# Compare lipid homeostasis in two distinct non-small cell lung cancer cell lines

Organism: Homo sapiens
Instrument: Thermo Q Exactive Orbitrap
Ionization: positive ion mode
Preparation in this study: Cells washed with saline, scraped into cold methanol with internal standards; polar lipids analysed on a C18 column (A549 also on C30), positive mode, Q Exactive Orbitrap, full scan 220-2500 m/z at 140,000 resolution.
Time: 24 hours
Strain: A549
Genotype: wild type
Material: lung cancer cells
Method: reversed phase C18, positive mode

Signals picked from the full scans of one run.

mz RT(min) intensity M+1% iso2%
516.9659 1.19 1.0e6 - -
226.0451 1.19 8.5e5 - -
218.9431 1.19 8.1e5 - -
530.0179 1.19 7.9e5 - -
270.9563 1.19 6.6e5 - -
314.0195 1.19 5.6e5 - -
376.0431 1.19 5.5e5 - -
614.9539 1.19 5.2e5 - -
456.0398 1.19 5.1e5 - -
642.0296 1.19 4.8e5 - -
302.9442 1.19 4.1e5 - -
664.9977 1.20 1.4e6 - -
721.0013 1.20 1.3e6 28 -
613.0051 1.20 1.2e6 45 -
747.0011 1.20 1.0e6 - -
474.9917 1.20 6.1e5 - -
678.9330 1.20 6.0e5 - -
842.9370 1.20 5.9e5 - -
228.9834 1.20 5.4e5 - -
598.9694 1.20 5.2e5 - -
656.0473 1.20 4.6e5 - -
308.9906 1.20 4.4e5 - -
680.9700 1.20 4.4e5 - -
390.0101 1.20 3.3e5 - -
718.9459 1.20 3.3e5 - -
601.0911 1.20 3.1e5 - -
209.0118 1.20 2.9e5 - -
531.0013 1.21 2.3e6 34 -
638.9979 1.21 1.7e6 - -
352.0545 1.21 1.5e6 - -
556.9944 1.21 1.5e6 - -
292.9592 1.21 1.5e6 - -
538.9686 1.21 1.5e6 - -
472.9967 1.21 1.4e6 - -
702.9750 1.21 1.3e6 - -
356.0456 1.21 1.3e6 - -
310.0400 1.21 1.3e6 - -
620.9715 1.21 1.2e6 - -
590.9929 1.21 1.0e6 - -
456.9655 1.21 9.7e5 - -
803.0051 1.21 8.5e5 - -
672.9962 1.21 7.4e5 - -
374.9620 1.21 5.8e5 - -
866.9812 1.21 5.5e5 - -
524.9651 1.21 5.1e5 - -
739.0195 1.21 2.8e5 - -
204.9673 1.21 2.4e5 - -
226.9877 1.23 2.8e6 - -
330.0727 1.23 2.6e6 12 18
344.9842 1.23 2.4e6 11 -
508.9900 1.23 1.4e6 - -
784.9780 1.23 1.3e6 - -
242.9617 1.23 1.2e6 - -
474.0459 1.23 1.1e6 - -
556.0491 1.23 8.9e5 - -
546.9764 1.23 7.7e5 - -
493.0126 1.23 7.1e5 - -
360.9582 1.23 7.1e5 - -
426.9871 1.23 6.5e5 - -
329.0068 1.23 6.2e5 - -
308.9332 1.23 6.1e5 - -
300.9668 1.23 6.0e5 - -
638.0524 1.23 5.2e5 - -
392.0429 1.23 5.1e5 - -
406.9675 1.23 4.7e5 - -
247.0040 1.23 4.7e5 - -
488.9708 1.23 4.4e5 - -
636.9449 1.23 4.4e5 - -
554.9424 1.23 3.5e5 - -
606.9678 1.23 3.4e5 - -
628.9804 1.23 3.3e5 - -
354.0612 1.23 3.1e5 - -
657.0188 1.23 2.9e5 - -
262.9816 1.24 1.1e6 - -
411.0100 1.24 3.3e5 - -
258.9356 1.24 2.6e5 - -
283.0479 1.26 5.5e5 - -
635.1417 1.26 2.8e5 - -
228.0373 1.27 9.3e5 - -
272.0180 1.27 2.4e5 - -
308.0913 1.29 1.8e6 12 17
613.1606 1.29 4.1e5 27 -
338.0657 1.29 2.4e5 - -
206.0558 1.30 1.3e6 5 -
307.0838 1.30 2.7e5 - -
222.0298 1.31 5.2e5 - -
261.1314 1.32 3.5e5 10 -
432.2812 1.32 2.5e5 17 -
226.0246 1.32 4.0e5 9 15
246.1706 1.33 1.2e6 12 -
210.0507 1.33 8.4e5 10 -
239.1495 1.33 2.8e5 11 -
227.0796 1.33 2.4e5 18 -
303.1140 1.36 1.4e6 8 5
319.1090 1.36 3.3e5 9 -
381.0799 1.39 6.4e5 - -
404.1619 1.46 2.5e5 14 -
300.0618 2.55 1.5e6 - -
233.0786 2.73 2.9e5 12 -
226.1801 2.89 1.4e6 - -
244.1908 2.91 2.5e5 - -
266.1727 2.92 1.6e6 - -
458.1997 4.00 3.2e5 - -
372.1627 4.02 2.4e5 - -
331.2047 4.11 4.4e5 - -
268.1882 4.22 5.8e5 15 -
324.2255 4.27 5.1e5 16 5
463.2172 4.29 2.5e5 26 -
480.2439 4.29 5.1e5 - -
236.1621 4.30 2.4e5 - -
216.1958 4.32 3.2e5 13 -
238.1777 4.33 6.7e5 13 -
261.1097 4.34 5.6e5 13 -
294.2041 4.37 9.0e5 17 -
254.2114 4.37 5.7e5 14 -
567.2841 4.42 3.4e5 21 -
566.2809 4.44 1.2e6 - -
277.1797 4.47 4.8e5 17 -
317.1721 4.47 7.4e5 18 -
299.1612 4.47 3.1e5 16 -
502.1924 4.51 2.5e5 - -
228.1956 4.54 2.9e6 14 -
211.1692 4.54 3.3e5 - -
298.1777 4.54 2.5e5 - -
652.3174 4.54 1.6e6 32 8
214.0896 4.56 2.9e5 12 -
448.2174 4.58 2.9e5 23 -
453.3683 4.63 2.8e5 28 -
250.1776 4.65 2.1e6 14 -
738.3542 4.65 1.4e6 39 11
516.2081 4.67 1.8e6 26 7
521.1634 4.68 4.3e5 - -
343.1874 4.69 6.5e5 15 -
543.1453 4.69 2.6e5 - -
348.3255 4.72 4.9e5 24 -
393.2854 4.72 2.5e6 22 3
449.1483 4.73 1.4e6 20 -
398.2407 4.73 8.1e5 22 -
471.1302 4.73 3.0e5 22 -
466.1751 4.73 2.9e5 21 -
824.3909 4.74 1.3e6 39 12
387.1795 4.76 2.6e5 - -
910.4282 4.83 2.1e6 45 15
310.2349 4.86 2.8e5 - -
281.1721 4.89 4.8e5 16 -
283.1665 4.92 3.6e5 14 9
316.1880 4.93 3.2e5 21 -
276.1955 4.96 2.5e5 - -
250.9999 4.99 2.0e6 7 67
348.9896 4.99 1.6e6 10 95
331.0016 5.00 1.3e6 - -
352.9836 5.00 5.3e5 11 11
310.2350 5.01 4.6e5 19 -
256.2269 5.02 2.5e5 17 -
315.1950 5.10 7.8e5 22 -
332.1489 5.11 9.8e5 21 5
353.0780 5.11 4.3e5 18 -
293.2087 5.11 3.0e5 - -
690.5001 5.25 2.9e5 34 8
646.4737 5.26 3.9e5 - -
602.4474 5.30 5.0e5 34 -
355.0696 5.30 2.4e5 26 -
558.4211 5.35 6.7e5 29 6
409.1747 5.35 5.7e5 20 -
311.1260 5.35 1.6e6 14 4
387.1926 5.35 1.1e6 22 -
431.0754 5.35 3.0e5 17 -
343.2951 5.38 3.3e6 20 3
240.2321 5.38 2.7e6 15 1
599.1159 5.38 5.0e5 39 9
251.1616 5.38 3.6e5 16 -
594.1606 5.39 1.5e6 32 9
514.3948 5.40 7.3e5 27 6
270.3153 5.40 2.6e5 19 -
321.1492 5.41 3.2e5 16 -
343.1312 5.42 2.3e6 17 4
470.3685 5.42 6.4e5 26 -
463.0805 5.42 4.4e5 19 11
663.2736 5.42 2.5e5 42 -
485.0633 5.42 2.5e5 31 -
249.1823 5.43 6.9e5 15 -
209.1899 5.43 3.3e5 17 -
401.0897 5.43 2.7e5 15 31
261.1279 5.46 5.5e5 13 6
704.5154 5.46 2.7e5 40 -
426.3421 5.48 5.1e5 21 -
303.2313 5.48 3.9e5 23 -
321.2402 5.48 6.8e5 19 -
660.4888 5.48 4.0e5 35 9
227.0222 5.50 3.6e5 - -
337.0744 5.51 9.2e5 19 12
355.1519 5.53 7.3e5 18 -
616.4624 5.53 5.5e5 34 9
253.2139 5.53 3.2e5 14 -
327.0775 5.55 2.1e6 19 3
572.4360 5.56 7.8e5 31 6
291.1949 5.59 1.2e6 - -
301.2843 5.59 4.8e5 21 -
468.8433 5.59 3.7e5 - -
456.8632 5.61 3.2e6 10 23
